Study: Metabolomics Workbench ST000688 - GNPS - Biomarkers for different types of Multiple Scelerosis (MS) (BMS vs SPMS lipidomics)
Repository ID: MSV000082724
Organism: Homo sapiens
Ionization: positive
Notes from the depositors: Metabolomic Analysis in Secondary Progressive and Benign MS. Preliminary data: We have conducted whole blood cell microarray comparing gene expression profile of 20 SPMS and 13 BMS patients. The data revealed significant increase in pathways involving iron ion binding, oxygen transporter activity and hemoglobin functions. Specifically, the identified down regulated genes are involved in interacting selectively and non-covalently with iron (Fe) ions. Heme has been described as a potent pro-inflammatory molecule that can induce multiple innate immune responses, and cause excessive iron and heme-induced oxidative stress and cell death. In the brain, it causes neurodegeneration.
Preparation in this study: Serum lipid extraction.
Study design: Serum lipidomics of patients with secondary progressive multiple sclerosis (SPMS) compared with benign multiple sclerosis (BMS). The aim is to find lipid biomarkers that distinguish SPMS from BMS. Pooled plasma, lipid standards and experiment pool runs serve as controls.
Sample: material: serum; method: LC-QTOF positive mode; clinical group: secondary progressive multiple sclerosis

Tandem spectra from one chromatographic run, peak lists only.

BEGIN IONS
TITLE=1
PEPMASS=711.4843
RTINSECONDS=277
59.0652 1
88.1134 5
89.1152 1
162.9539 2
184.0724 2
416.1797 1
528.4105 3
649.1990 1
652.4053 15
655.3337 1
670.2411 1
694.5038 2
709.2765 1
711.4799 100
END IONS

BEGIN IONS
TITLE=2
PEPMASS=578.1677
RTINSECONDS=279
317.0585 7
465.0460 39
481.0769 94
499.0911 7
507.4526 7
511.2046 11
522.1038 55
522.1357 6
525.4650 13
534.4476 23
543.4708 31
561.4852 100
561.5227 7
578.1626 85
END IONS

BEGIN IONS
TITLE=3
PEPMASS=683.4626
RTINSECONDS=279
454.1252 3
510.1875 12
511.1906 17
566.2519 6
567.2522 17
621.3094 5
622.3121 17
623.3152 100
643.2893 14
683.4583 3
END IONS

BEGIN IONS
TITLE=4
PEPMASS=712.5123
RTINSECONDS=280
88.1125 34
89.1160 9
224.0569 11
279.1113 10
455.1198 9
509.1818 10
511.1799 20
643.2889 13
653.4025 11
712.5132 100
END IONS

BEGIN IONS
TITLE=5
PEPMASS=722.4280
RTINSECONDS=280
100.1126 1
102.1281 25
509.1816 3
565.2491 2
621.3094 39
722.4283 100
END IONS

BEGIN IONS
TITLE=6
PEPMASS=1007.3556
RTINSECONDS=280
387.2607 2
479.0740 2
621.3071 2
621.3301 1
622.3137 1
643.2935 7
895.2050 1
895.2304 21
947.3362 3
947.5274 2
951.2896 18
989.3073 2
1007.3557 100
END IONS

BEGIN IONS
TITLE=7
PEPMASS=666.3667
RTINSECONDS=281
453.1229 3
509.1824 13
565.2457 10
621.3083 100
666.3662 85
END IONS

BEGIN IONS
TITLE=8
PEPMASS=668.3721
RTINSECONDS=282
510.1873 4
511.1905 7
567.2557 5
621.3128 4
622.3134 11
623.3152 81
627.3173 22
645.3271 17
668.3736 100
END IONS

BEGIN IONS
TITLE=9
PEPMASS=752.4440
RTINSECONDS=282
132.1384 96
621.3085 14
752.4400 100
END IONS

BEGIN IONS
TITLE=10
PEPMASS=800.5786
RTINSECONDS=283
184.0729 35
621.3074 3
643.2914 37
782.5666 85
800.5773 100
END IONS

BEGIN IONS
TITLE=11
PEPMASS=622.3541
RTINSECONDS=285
223.0514 22
272.2088 19
279.1142 23
280.1176 20
335.1768 19
336.1804 25
433.1534 15
434.1573 20
453.1219 22
454.1258 35
509.1844 46
510.1876 100
565.2472 16
566.2498 70
END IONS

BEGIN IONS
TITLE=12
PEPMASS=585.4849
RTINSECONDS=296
59.0646 1
297.1226 3
299.1345 6
525.2546 4
525.9017 1
568.2488 3
585.4825 100
END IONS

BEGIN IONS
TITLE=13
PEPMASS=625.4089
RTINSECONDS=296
105.0702 16
119.0494 2
119.0840 1
215.1069 1
265.1073 1
413.2669 1
453.1163 1
509.1797 3
519.3336 3
565.2486 17
565.3206 1
607.3964 1
623.3960 3
625.4072 100
END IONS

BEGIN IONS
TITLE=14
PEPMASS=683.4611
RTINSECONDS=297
59.0628 6
455.1298 2
500.4442 4
510.1874 2
511.1899 3
566.2488 2
567.2565 5
622.3116 4
623.3173 29
623.4309 4
624.4327 4
643.2936 7
681.2733 4
683.4621 100
END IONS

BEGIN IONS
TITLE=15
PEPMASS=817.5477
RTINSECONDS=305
163.1105 8
179.1086 2
184.0719 7
219.1728 25
364.1844 5
470.2278 9
526.2920 10
576.2776 8
632.3336 26
688.3939 59
697.5188 3
744.4573 15
800.5201 16
817.5518 100
END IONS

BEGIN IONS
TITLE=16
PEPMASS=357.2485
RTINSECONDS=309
71.0902 5
86.0991 4
118.9194 6
136.9305 6
162.9460 40
180.9550 10
184.0751 9
222.0200 7
236.2363 6
240.0321 5
264.2668 5
340.3558 74
348.2446 19
357.2484 100
END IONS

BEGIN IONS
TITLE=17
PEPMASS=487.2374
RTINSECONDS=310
147.0197 15
147.1154 4
165.0287 8
229.0030 5
305.0360 7
361.0954 20
404.9898 3
415.8313 3
417.1549 100
487.2378 52
END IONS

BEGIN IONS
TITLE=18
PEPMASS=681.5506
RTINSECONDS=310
468.4738 2
474.4655 1
492.4749 2
498.4825 16
509.1845 2
565.2488 2
621.3069 8
622.4758 30
681.5496 100
END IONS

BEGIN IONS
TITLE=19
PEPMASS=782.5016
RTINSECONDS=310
184.0721 31
498.4884 4
514.4591 15
599.4672 3
617.4186 3
622.4758 3
638.4501 39
641.4625 4
697.5228 92
723.4883 10
782.5012 100
END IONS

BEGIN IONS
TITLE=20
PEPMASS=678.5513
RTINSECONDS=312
184.0725 29
185.0757 13
186.0772 11
187.0792 2
660.5393 2
678.5499 100
END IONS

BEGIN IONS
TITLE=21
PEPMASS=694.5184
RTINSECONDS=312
236.2386 1
280.2639 3
448.7875 2
474.4655 10
475.4698 3
492.4762 13
493.4809 3
579.5338 2
624.4000 2
654.4147 4
664.9770 7
665.4787 5
692.2934 2
694.5147 100
END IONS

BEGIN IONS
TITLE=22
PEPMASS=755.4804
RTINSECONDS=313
184.0732 4
514.4552 11
572.4966 7
638.4488 31
696.4933 4
697.5245 68
755.4827 100
END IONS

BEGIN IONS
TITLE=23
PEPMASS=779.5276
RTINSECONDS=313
184.0737 9
514.4566 10
638.4481 26
697.5228 74
779.5319 100
END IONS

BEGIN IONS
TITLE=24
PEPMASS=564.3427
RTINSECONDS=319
203.1403 4
219.1732 69
260.1626 27
282.0438 2
346.1763 39
564.3434 100
END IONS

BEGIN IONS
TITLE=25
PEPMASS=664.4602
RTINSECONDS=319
184.0717 1
500.4817 2
540.4750 36
664.4644 100
END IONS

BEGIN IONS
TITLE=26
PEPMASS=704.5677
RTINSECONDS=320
125.0004 1
184.0733 38
185.0764 15
186.0775 12
187.0801 2
686.5592 1
704.5700 100
END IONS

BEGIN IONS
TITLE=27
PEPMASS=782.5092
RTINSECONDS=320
184.0726 93
260.1671 6
303.1706 4
346.1754 9
541.4824 10
564.3387 9
599.4922 8
665.4674 22
700.4825 9
723.4968 17
723.5394 18
724.5398 46
764.5238 4
782.5093 100
END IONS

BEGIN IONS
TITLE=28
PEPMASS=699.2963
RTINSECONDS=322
119.0848 10
120.0895 5
184.0735 24
433.1507 3
514.4667 6
515.4621 15
516.4724 53
520.3683 4
639.4316 3
639.4572 13
640.4639 100
654.4414 31
697.5131 3
END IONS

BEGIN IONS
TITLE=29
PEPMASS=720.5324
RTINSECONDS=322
184.0723 3
262.2530 1
280.2628 2
461.7882 2
500.4809 10
501.4847 2
518.4922 9
519.4916 2
621.3456 8
654.4117 1
680.4309 3
690.9955 7
691.4969 4
720.5323 100
END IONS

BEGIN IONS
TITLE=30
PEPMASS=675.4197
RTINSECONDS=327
184.0726 100
657.5345 3
675.4235 54
END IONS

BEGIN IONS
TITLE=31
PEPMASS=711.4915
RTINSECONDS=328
528.4748 65
652.4672 100
END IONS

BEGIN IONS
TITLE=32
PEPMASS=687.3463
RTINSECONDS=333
184.0736 100
391.2808 6
392.2859 9
627.2197 26
627.3101 11
669.5496 4
END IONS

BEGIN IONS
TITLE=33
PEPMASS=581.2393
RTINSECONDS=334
225.0978 2
241.0942 2
253.0972 15
283.1083 2
295.1060 31
297.1248 5
303.1535 2
402.1819 6
423.2609 3
463.2172 7
507.2074 4
537.2465 21
563.4453 5
581.2370 100
END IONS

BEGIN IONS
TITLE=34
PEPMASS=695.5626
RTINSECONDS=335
482.4894 3
488.4792 2
506.4865 3
512.5010 25
580.5352 3
636.4929 35
695.5665 100
END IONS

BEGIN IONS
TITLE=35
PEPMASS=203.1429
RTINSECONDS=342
82.9965 14
83.0069 10
101.0083 57
102.0924 3
119.0194 9
119.0875 6
121.1035 3
133.1027 16
143.0556 32
159.1162 7
175.1072 11
187.1101 15
203.1409 100
END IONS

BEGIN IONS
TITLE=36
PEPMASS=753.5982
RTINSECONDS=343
146.9809 15
184.0724 21
547.4702 5
548.4749 20
569.4526 15
570.4565 79
693.4457 12
694.4495 100
751.0836 3
END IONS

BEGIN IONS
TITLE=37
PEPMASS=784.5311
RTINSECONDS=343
184.0726 77
185.0765 11
186.0764 11
219.1737 100
601.4792 18
643.4713 9
725.4691 29
728.4692 4
766.5391 4
END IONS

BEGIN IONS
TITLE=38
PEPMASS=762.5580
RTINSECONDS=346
184.0729 11
476.3107 1
502.3266 1
573.4882 4
577.5172 3
579.4949 3
621.4860 14
703.4855 3
762.5573 100
END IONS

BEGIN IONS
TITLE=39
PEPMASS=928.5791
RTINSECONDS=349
184.0739 3
651.5352 100
778.5441 4
868.5049 4
911.5586 11
928.5891 22
END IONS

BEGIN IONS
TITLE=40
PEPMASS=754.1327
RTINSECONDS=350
184.0724 100
185.0758 3
END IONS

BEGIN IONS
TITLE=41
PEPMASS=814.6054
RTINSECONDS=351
184.0726 30
341.3018 4
627.5283 20
628.5357 6
631.4629 16
673.5140 4
755.4578 30
756.5499 100
814.6044 23
END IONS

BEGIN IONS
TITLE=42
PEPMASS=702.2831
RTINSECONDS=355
184.0735 100
185.0776 8
684.5582 3
END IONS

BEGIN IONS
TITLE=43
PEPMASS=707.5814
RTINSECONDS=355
184.0736 24
185.0770 13
186.0780 15
187.0814 4
188.0824 1
689.5800 1
707.5844 100
END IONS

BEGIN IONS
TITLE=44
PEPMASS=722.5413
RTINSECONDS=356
184.0732 2
264.2692 1
280.2634 2
462.7963 3
502.4960 9
503.4998 1
520.5073 9
521.5112 2
656.4305 1
682.4461 3
683.4545 1
693.0090 8
693.5118 4
722.5463 100
END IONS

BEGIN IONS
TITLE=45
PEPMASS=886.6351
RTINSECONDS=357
104.1077 1
184.0735 11
621.4841 2
685.5604 1
703.5709 14
745.4796 2
804.5491 12
828.5474 1
883.7761 1
886.6376 100
END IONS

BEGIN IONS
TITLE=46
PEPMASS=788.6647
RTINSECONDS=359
86.0976 9
184.0727 17
198.0885 4
361.2738 2
449.2618 2
502.3268 5
508.3355 2
599.4997 12
603.5320 12
605.5089 9
647.5003 28
717.5872 5
729.4999 9
788.6599 100
END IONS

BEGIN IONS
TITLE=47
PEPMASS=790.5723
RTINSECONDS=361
146.9813 6
184.0729 30
369.3511 41
404.3878 14
585.4868 8
601.5084 3
605.5436 4
607.4681 100
649.5114 5
703.5743 3
731.4600 94
777.4979 3
787.9918 4
END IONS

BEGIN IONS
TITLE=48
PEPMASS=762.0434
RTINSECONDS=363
184.0735 29
462.7917 2
478.3286 3
502.3290 5
573.4941 5
599.5018 4
621.4838 11
621.9229 3
664.2690 3
682.4431 4
703.4639 8
704.5720 3
719.4629 4
762.0419 100
END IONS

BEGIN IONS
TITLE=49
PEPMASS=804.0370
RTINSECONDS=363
146.9812 10
184.0721 3
599.5002 18
621.4838 83
745.4764 100
801.9576 5
END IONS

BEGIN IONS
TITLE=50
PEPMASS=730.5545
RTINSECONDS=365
124.9996 3
184.0727 100
185.0754 27
712.5806 6
728.2410 3
END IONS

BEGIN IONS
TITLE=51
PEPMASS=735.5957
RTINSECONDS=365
124.9995 1
184.0724 17
185.0751 5
186.0763 2
502.4976 1
520.5026 2
528.5150 1
546.5255 3
547.5306 1
552.5309 11
594.5075 1
676.5232 19
706.0199 2
735.5875 100
END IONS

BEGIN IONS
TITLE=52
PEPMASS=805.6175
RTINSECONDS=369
146.9812 4
184.0730 100
600.5049 6
621.4841 6
622.4866 39
745.4753 4
746.4783 44
803.9689 3
805.6133 73
END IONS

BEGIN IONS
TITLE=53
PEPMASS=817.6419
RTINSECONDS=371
86.0979 5
184.0736 8
185.0764 1
198.0892 2
550.3267 1
645.4843 2
746.5667 8
758.4777 1
769.4755 2
770.4783 1
806.5676 13
807.5691 4
809.5823 1
817.6385 100
END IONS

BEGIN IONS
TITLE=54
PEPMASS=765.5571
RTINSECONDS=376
184.0731 9
579.5328 5
580.5366 45
623.5013 7
624.5053 100
END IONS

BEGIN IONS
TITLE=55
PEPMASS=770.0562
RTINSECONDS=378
184.0724 100
502.3271 3
579.5327 14
580.5345 42
581.5383 80
597.4799 3
721.4732 5
722.4703 4
753.5547 7
758.5657 22
759.5717 26
760.5775 3
770.0546 7
END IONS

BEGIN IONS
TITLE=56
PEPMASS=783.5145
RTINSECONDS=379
124.9999 6
184.0726 100
185.0751 41
781.0488 9
END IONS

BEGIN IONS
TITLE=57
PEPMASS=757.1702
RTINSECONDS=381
184.0723 100
185.0761 10
END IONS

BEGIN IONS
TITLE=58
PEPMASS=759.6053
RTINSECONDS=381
86.0976 4
124.9998 8
184.0722 100
184.9563 8
185.0745 29
757.1277 12
END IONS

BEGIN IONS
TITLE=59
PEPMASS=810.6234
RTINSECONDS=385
184.0729 100
185.0760 39
186.0773 15
807.9755 5
END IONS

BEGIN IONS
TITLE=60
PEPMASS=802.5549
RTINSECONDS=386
125.0005 4
184.0730 48
185.0748 3
478.3252 6
502.3279 6
504.3447 6
526.3281 3
527.3316 2
575.5052 3
601.5303 2
661.4230 1
674.4285 2
784.5809 17
802.5482 100
END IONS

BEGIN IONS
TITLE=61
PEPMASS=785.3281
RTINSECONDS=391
86.0982 4
125.0004 8
184.0730 100
184.9580 3
185.0753 36
783.0586 13
END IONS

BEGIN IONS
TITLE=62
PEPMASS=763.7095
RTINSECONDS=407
184.0727 100
185.0757 49
186.0772 37
187.0799 5
761.1350 4
END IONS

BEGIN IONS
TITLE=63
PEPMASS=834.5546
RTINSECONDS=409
124.9994 6
184.0724 100
524.3689 4
831.9100 12
END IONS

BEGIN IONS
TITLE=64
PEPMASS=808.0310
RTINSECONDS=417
146.9819 11
184.0730 26
603.5327 18
625.5139 78
749.5052 100
787.6023 4
805.9675 5
END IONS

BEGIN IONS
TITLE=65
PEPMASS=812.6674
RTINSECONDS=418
125.0000 4
184.0730 100
185.0760 39
186.0773 16
809.9834 7
END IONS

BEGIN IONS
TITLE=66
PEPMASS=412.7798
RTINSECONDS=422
86.0976 4
125.0001 3
163.0146 6
319.1934 100
320.1967 11
321.2085 3
323.2246 7
337.2034 25
338.2078 4
412.7759 34
END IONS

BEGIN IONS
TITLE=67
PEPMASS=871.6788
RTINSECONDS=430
86.0976 4
184.0731 8
198.0890 2
439.2640 1
784.5866 1
800.6144 8
812.5215 1
812.6150 5
813.6179 32
871.6865 100
END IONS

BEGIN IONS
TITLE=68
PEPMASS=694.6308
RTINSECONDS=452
309.2780 13
311.2945 13
579.5317 9
692.3769 1
694.6313 100
END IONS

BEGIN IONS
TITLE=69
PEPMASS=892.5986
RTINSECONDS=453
184.0732 4
262.0491 3
605.5502 4
627.5309 8
654.5437 3
751.5202 10
778.5382 3
807.6279 3
810.5920 78
810.6476 3
837.6143 4
862.5812 4
862.6246 3
892.5976 100
END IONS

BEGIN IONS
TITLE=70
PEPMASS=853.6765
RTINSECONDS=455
184.0730 2
670.6077 11
736.5563 1
793.5300 1
794.5146 6
794.5994 13
795.6379 2
810.5945 1
824.1059 1
836.6142 1
848.6582 1
850.9066 1
853.6707 100
END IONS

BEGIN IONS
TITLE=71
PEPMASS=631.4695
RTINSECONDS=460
252.2673 4
253.2774 4
264.2683 43
265.2719 35
282.2767 8
283.2783 2
283.2856 3
319.1800 2
601.6163 8
613.6058 15
615.5001 4
629.5638 2
631.4688 100
END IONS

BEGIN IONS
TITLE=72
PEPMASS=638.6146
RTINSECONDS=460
283.2635 5
311.2932 6
337.2730 20
338.2768 34
339.2848 44
340.2923 37
341.2952 26
601.5169 3
603.5244 100
621.5343 24
END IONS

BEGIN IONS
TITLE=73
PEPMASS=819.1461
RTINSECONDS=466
125.0004 8
184.0729 100
586.5901 6
604.6031 10
612.6080 17
630.6152 16
636.5319 5
636.6221 18
760.5297 12
760.6183 57
790.1111 22
813.6858 9
817.0712 5
819.1464 23
END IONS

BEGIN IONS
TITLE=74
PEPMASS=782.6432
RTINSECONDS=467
184.0731 100
236.2369 3
264.2668 4
577.5148 5
590.5891 3
599.4969 10
602.5832 13
620.5947 5
641.5848 66
723.4884 11
782.6467 52
END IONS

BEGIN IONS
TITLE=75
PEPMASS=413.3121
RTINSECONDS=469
118.9266 5
162.9474 13
189.0195 3
222.0276 4
240.0308 4
264.2667 14
281.1846 3
294.1956 3
301.1491 14
320.2017 6
321.2070 4
404.3045 23
404.8092 10
413.3114 100
END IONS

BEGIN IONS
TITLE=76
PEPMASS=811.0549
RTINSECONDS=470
184.0727 100
626.5811 33
627.5839 43
628.5304 4
628.5880 27
630.6157 5
750.5737 28
751.5770 64
752.5174 5
752.5800 64
787.6629 9
792.6776 4
793.6705 8
809.0752 4
END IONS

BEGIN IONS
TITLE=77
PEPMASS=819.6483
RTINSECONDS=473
184.0729 8
586.5890 3
604.6021 4
612.6068 5
630.6172 5
631.6198 1
636.6254 12
760.5367 2
760.6165 28
766.5381 1
790.1133 9
790.6141 6
817.0209 1
819.6537 100
END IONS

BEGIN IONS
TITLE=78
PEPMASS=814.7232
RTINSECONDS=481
125.0000 4
184.0731 100
185.0760 28
796.6741 9
812.0554 5
END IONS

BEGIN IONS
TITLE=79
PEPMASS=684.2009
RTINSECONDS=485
207.0304 2
221.0832 4
225.0385 1
266.9998 3
281.0486 3
295.1031 2
299.0565 1
341.0157 17
355.0665 13
359.0249 4
400.9932 1
429.0874 25
666.6458 1
684.1991 100
END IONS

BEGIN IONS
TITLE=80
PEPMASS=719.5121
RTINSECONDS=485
184.0763 5
319.1895 4
319.2055 3
320.1935 4
321.2088 63
339.2224 21
351.2125 4
375.2377 6
377.2299 14
395.2471 3
659.4881 78
719.5102 100
END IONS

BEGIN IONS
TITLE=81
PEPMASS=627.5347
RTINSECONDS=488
327.2898 10
328.2915 12
339.2883 7
340.2919 9
341.3056 6
395.3144 1
592.5367 29
592.5794 1
610.5450 6
627.5434 100
END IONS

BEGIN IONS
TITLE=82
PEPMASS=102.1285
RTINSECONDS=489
58.0675 12
60.0474 52
60.0839 37
72.0834 2
74.0980 6
102.1289 100
END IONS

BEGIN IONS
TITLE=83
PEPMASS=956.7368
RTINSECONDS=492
184.0751 12
185.0769 2
264.2687 4
282.2763 1
614.6118 2
630.6221 3
632.6232 5
824.6672 10
874.6340 6
874.6764 8
896.5769 9
898.6600 13
926.6108 6
956.7348 100
END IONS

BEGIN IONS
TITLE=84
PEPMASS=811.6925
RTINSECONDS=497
146.9814 3
184.0727 100
185.0749 6
264.2680 3
606.5544 5
627.5858 3
628.5317 14
628.5928 19
631.6189 9
649.6284 4
670.6182 4
751.5809 3
752.5267 18
752.5831 42
END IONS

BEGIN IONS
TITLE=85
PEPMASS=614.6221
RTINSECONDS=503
264.2677 20
313.2734 40
327.2874 7
341.3036 51
579.5311 100
597.5409 5
614.6193 32
END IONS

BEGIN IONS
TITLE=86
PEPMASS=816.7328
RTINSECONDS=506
125.0000 4
184.0732 100
185.0762 26
798.6935 8
814.0735 4
END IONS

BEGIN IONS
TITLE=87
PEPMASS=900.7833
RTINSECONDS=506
86.0970 6
184.0727 9
198.0881 2
695.6307 5
717.6127 14
829.7125 4
841.6041 73
900.7846 100
END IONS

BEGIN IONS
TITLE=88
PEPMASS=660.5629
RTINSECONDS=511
184.0720 4
250.2518 2
262.2519 2
264.2700 6
541.9102 2
600.2410 2
628.6084 1
642.6063 1
642.6334 4
654.6360 11
660.5678 100
END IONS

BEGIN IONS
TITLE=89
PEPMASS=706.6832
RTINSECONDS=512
59.0635 16
184.0736 6
336.2281 2
337.2256 3
407.3147 2
409.3292 7
435.3461 2
545.4533 4
629.5332 3
630.6128 2
647.5434 4
688.6634 3
689.5630 2
706.6777 100
END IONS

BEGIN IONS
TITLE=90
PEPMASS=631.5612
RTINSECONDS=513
250.2522 8
251.2554 7
262.2522 100
263.2555 79
264.2671 37
265.2710 29
280.2619 16
281.2650 12
282.2784 6
283.2816 5
601.6100 13
613.6082 49
631.5588 24
END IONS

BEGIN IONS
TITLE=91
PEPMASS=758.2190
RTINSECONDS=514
147.0656 2
184.0727 18
207.0313 1
221.0837 4
281.0504 16
299.0616 5
326.9662 1
341.0175 7
355.0693 7
359.0264 2
415.0352 6
429.0875 10
503.1061 15
758.2193 100
END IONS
